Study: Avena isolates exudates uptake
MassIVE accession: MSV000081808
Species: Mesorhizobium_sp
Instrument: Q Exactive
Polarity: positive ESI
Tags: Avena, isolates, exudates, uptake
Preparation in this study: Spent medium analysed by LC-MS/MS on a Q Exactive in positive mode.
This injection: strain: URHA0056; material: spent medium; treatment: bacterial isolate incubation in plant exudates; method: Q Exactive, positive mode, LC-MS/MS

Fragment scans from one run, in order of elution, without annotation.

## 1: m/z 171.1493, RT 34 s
++++ >50%: 89.072 171.150
+++ 15-50%: 72.045
++ 4-15%: 83.087

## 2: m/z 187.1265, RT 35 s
++++ >50%: 88.023 187.127
+++ 15-50%: 83.086

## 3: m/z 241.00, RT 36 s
++++ >50%: 213.993 223.978 232.005
++ 4-15%: 73.029 98.105 120.122

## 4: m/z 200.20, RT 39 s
++++ >50%: 74.097 200.201
+++ 15-50%: 100.077
++ 4-15%: 69.071 111.117
+ <4%: 75.101

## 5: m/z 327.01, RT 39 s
++++ >50%: 98.985 174.993
+++ 15-50%: 251.001

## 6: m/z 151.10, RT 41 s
++++ >50%: 59.074 89.061
+++ 15-50%: 58.066
++ 4-15%: 51.971 73.887

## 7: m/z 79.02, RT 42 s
++++ >50%: 63.999 79.022
+++ 15-50%: 61.012
++ 4-15%: 62.020

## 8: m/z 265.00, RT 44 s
++++ >50%: 241.988
+++ 15-50%: 223.978 256.004

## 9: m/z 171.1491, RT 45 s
++++ >50%: 89.072 171.150
+++ 15-50%: 72.045
++ 4-15%: 83.086

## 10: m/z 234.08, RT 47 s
++++ >50%: 144.994 234.077
+++ 15-50%: 112.074
++ 4-15%: 60.959 192.030

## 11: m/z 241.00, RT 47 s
++++ >50%: 213.993 232.005
+++ 15-50%: 223.978
++ 4-15%: 79.041 178.864

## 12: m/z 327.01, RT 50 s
++++ >50%: 98.985
+++ 15-50%: 174.993
++ 4-15%: 251.001

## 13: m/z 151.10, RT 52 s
++++ >50%: 58.066 59.074 89.061

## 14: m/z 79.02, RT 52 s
++++ >50%: 63.999 79.022
+++ 15-50%: 61.012
++ 4-15%: 62.020

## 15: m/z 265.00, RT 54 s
++++ >50%: 241.988
+++ 15-50%: 223.978 256.004

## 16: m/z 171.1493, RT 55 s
++++ >50%: 89.072 171.150
+++ 15-50%: 72.045
++ 4-15%: 83.087

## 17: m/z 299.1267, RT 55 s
++++ >50%: 130.939 187.002
++ 4-15%: 58.990 152.039 153.015 243.064 283.223

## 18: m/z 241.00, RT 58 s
++++ >50%: 213.993 223.978 232.004
++ 4-15%: 51.041 168.070 183.923

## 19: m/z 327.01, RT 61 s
++++ >50%: 98.985
+++ 15-50%: 174.993 251.000

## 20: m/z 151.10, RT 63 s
++++ >50%: 59.074 89.061
+++ 15-50%: 56.894 58.066 97.996 100.887

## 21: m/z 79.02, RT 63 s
++++ >50%: 63.999 79.022
+++ 15-50%: 61.012
++ 4-15%: 62.019

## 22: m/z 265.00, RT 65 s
++++ >50%: 241.988
+++ 15-50%: 223.978 256.004

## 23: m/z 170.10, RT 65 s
++++ >50%: 89.072 170.097
+++ 15-50%: 72.045
++ 4-15%: 83.087

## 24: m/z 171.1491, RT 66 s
++++ >50%: 89.072 171.150
+++ 15-50%: 72.045
++ 4-15%: 83.087

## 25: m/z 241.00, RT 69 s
++++ >50%: 213.993 223.977 232.004
++ 4-15%: 212.876 215.989

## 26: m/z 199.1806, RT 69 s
++++ >50%: 74.097 199.182
+++ 15-50%: 100.077
++ 4-15%: 69.071 111.118

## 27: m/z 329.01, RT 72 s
++++ >50%: 98.985
+++ 15-50%: 174.993 176.990
++ 4-15%: 251.001 252.998

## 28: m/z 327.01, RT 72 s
++++ >50%: 98.985
+++ 15-50%: 174.993
++ 4-15%: 251.001

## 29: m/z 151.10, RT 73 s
++++ >50%: 59.074 89.061
+++ 15-50%: 58.066 67.047 122.032

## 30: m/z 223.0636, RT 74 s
++++ >50%: 149.024 223.064
++ 4-15%: 57.071 91.059 103.076 110.931 121.855

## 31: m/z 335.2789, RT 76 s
++++ >50%: 89.061 133.086 195.123 335.280
+++ 15-50%: 57.071 71.087 85.102
++ 4-15%: 83.086 99.118 107.071 151.097 177.113

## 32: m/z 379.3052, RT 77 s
++++ >50%: 89.061 133.086 379.307
+++ 15-50%: 57.071 71.087 85.102 177.113 239.150
++ 4-15%: 83.086 99.118 141.164 151.097 195.123 229.217 273.243

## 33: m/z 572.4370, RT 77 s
++++ >50%: 89.061 133.086 572.439
+++ 15-50%: 57.071 71.087 85.102 177.113 555.413
++ 4-15%: 73.066 83.086 87.045 99.118 117.092 141.164 221.139 229.217 273.243 415.254

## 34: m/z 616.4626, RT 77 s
++++ >50%: 89.061 133.086 616.465
+++ 15-50%: 57.071 71.087 85.102 177.113 599.439
++ 4-15%: 73.066 83.087 87.045 99.118 117.092 141.164 221.139 229.217 273.243 459.280

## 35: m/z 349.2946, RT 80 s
++++ >50%: 85.102 89.061 133.086 195.123 199.170 349.296
+++ 15-50%: 57.071 71.087 177.113
++ 4-15%: 83.086 87.045 97.102 99.118 107.071 137.133 151.097 200.173

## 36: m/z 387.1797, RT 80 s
++++ >50%: 105.071
+++ 15-50%: 331.132
++ 4-15%: 175.016

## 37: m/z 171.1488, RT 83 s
++++ >50%: 89.072 171.150
+++ 15-50%: 72.045
++ 4-15%: 83.086

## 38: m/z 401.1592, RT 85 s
++++ >50%: 119.050
++ 4-15%: 89.061 111.045 120.053 133.086 265.108

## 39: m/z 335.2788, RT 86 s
++++ >50%: 85.102 89.061 133.086 195.123 335.280
+++ 15-50%: 57.071 71.087 177.113
++ 4-15%: 83.086 99.118 107.071 141.165 151.097

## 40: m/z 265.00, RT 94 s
++++ >50%: 241.988
+++ 15-50%: 223.978 256.004

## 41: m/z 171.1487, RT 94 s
++++ >50%: 89.072 171.150
+++ 15-50%: 72.045
++ 4-15%: 83.086

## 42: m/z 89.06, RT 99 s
++++ >50%: 70.066
+++ 15-50%: 72.045
++ 4-15%: 71.070 89.061

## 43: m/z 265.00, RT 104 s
++++ >50%: 241.988
+++ 15-50%: 223.978 256.004

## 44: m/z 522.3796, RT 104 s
++++ >50%: 469.333 487.345 505.354 522.380
+++ 15-50%: 205.160 223.170 231.139 451.322 506.358
++ 4-15%: 95.086 173.134 175.148 187.148 307.227 393.279 427.287 433.309 470.334

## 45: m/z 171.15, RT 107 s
++++ >50%: 89.072 171.150
+++ 15-50%: 72.045
++ 4-15%: 83.086

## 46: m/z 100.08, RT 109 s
++++ >50%: 59.061 100.076
++ 4-15%: 56.051 60.045 83.086

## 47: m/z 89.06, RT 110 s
++++ >50%: 70.066 72.045
++ 4-15%: 71.069 72.082 89.061

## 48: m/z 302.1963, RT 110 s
++++ >50%: 102.056 183.139 284.186
+++ 15-50%: 56.051 74.061 120.066
++ 4-15%: 98.061 123.118 226.181 256.191

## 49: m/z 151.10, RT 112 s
++++ >50%: 89.061
+++ 15-50%: 59.074
++ 4-15%: 58.066 134.060

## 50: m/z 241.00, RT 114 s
++++ >50%: 213.993 223.978 232.004
++ 4-15%: 60.086 74.061 80.022 89.061 122.900 134.090

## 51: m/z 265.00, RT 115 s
++++ >50%: 241.988
+++ 15-50%: 223.978 256.004

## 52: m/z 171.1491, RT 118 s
++++ >50%: 89.072 171.150
+++ 15-50%: 72.045
++ 4-15%: 83.087

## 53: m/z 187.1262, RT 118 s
++++ >50%: 88.022 187.127
++ 4-15%: 83.087

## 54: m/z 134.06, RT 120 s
++++ >50%: 134.061
+++ 15-50%: 91.055 106.066
++ 4-15%: 79.055 89.061 116.050
+ <4%: 95.051

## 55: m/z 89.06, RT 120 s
++++ >50%: 70.066 72.045
++ 4-15%: 71.070 89.061

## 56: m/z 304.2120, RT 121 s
++++ >50%: 102.056 120.066
+++ 15-50%: 74.061 268.191 286.203 304.213
++ 4-15%: 56.051 149.133

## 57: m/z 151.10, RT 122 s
++++ >50%: 89.061 134.061
++ 4-15%: 58.066

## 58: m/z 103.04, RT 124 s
++++ >50%: 58.066 59.061 60.065 103.040
+++ 15-50%: 60.059
++ 4-15%: 56.051 60.082 62.930 74.061 76.077 86.061

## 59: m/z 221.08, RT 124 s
++++ >50%: 149.024
+++ 15-50%: 221.077

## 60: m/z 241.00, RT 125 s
++++ >50%: 213.993 223.978 232.004
++ 4-15%: 71.876 73.030 87.959 89.061 133.044 212.887

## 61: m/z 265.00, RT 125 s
++++ >50%: 241.988
+++ 15-50%: 223.978 256.004

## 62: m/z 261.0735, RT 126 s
++++ >50%: 261.074
+++ 15-50%: 149.024
++ 4-15%: 113.058

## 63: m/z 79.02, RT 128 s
++++ >50%: 63.999 79.022
+++ 15-50%: 61.012
++ 4-15%: 62.020

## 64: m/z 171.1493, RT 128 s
++++ >50%: 89.072 171.150
+++ 15-50%: 72.045
++ 4-15%: 83.087

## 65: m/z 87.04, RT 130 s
++++ >50%: 70.066

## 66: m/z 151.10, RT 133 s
++++ >50%: 59.074 89.061
++ 4-15%: 58.066 90.016 108.148 134.060

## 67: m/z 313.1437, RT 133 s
++++ >50%: 91.055 149.024
++ 4-15%: 272.970

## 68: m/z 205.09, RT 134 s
++++ >50%: 149.024
++ 4-15%: 57.071 116.054 150.027

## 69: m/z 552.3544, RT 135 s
++++ >50%: 245.155 281.176 552.355
++ 4-15%: 95.971 185.133 219.140 221.155 233.155 237.149 251.165 263.165 263.865 282.179 498.290 510.410

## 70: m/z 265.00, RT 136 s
++++ >50%: 241.988
+++ 15-50%: 223.978 256.004

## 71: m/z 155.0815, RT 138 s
++++ >50%: 155.082
+++ 15-50%: 95.061 113.072
++ 4-15%: 73.077 86.061 96.045 126.056 137.071 138.079
+ <4%: 109.102 136.076 137.061 141.066

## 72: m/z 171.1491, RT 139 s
++++ >50%: 89.072 171.150
+++ 15-50%: 72.045
++ 4-15%: 83.086

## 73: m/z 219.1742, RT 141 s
++++ >50%: 219.175
+ <4%: 188.094 203.144 205.159

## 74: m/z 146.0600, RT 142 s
++++ >50%: 146.061
+++ 15-50%: 121.967 123.965
+ <4%: 59.996 100.943
